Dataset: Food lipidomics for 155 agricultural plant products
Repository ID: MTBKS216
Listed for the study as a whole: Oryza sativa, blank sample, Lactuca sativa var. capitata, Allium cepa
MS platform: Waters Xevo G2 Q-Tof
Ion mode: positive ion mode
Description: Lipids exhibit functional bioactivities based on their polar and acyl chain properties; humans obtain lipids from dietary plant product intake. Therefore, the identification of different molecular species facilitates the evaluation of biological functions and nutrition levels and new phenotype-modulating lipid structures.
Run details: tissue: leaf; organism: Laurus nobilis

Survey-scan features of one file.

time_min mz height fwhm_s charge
1.02 514.3149 1.3e3 4 -
1.02 401.2672 1.1e3 4 -
1.02 451.3156 7.9e2 2 -
1.02 386.2748 7.2e2 3 -
1.02 121.1004 4.5e2 7 -
1.03 267.2275 6.0e2 4 -
1.03 147.1120 5.2e2 3 -
1.03 487.3368 4.7e2 3 -
1.03 403.2865 1.4e3 7 -
1.03 202.1666 7.6e2 6 -
1.03 181.0903 4.5e2 3 -
1.03 249.1559 4.4e2 3 -
1.03 181.1224 4.3e2 5 -
1.03 250.1489 4.1e2 3 -
1.03 189.1243 3.8e2 3 -
1.04 221.1194 1.2e3 3 -
1.04 251.1596 8.3e2 2 -
1.04 502.3498 7.9e2 13 -
1.04 421.3184 7.3e2 4 -
1.04 188.9575 7.2e2 6 -
1.04 199.1716 6.5e2 1 -
1.04 516.3283 5.3e2 2 -
1.04 484.3159 1.2e3 3 -
1.04 221.1159 1.0e3 7 -
1.04 250.1793 5.6e2 1 -
1.04 420.3098 2.5e3 5 1
1.04 151.1118 5.0e2 3 -
1.04 185.1316 4.0e2 3 -
1.04 125.0952 3.9e2 6 -
1.05 469.3306 1.7e3 1 -
1.05 249.1493 1.1e3 3 -
1.05 191.1788 8.6e2 5 -
1.05 149.0229 5.7e2 2 -
1.05 133.1003 4.8e2 3 -
1.05 534.3552 4.6e2 2 -
1.05 163.0750 3.8e2 4 -
1.06 403.2813 1.5e3 5 -
1.06 159.1193 1.4e3 2 -
1.06 119.0850 6.2e2 3 -
1.06 486.3466 5.1e2 4 -
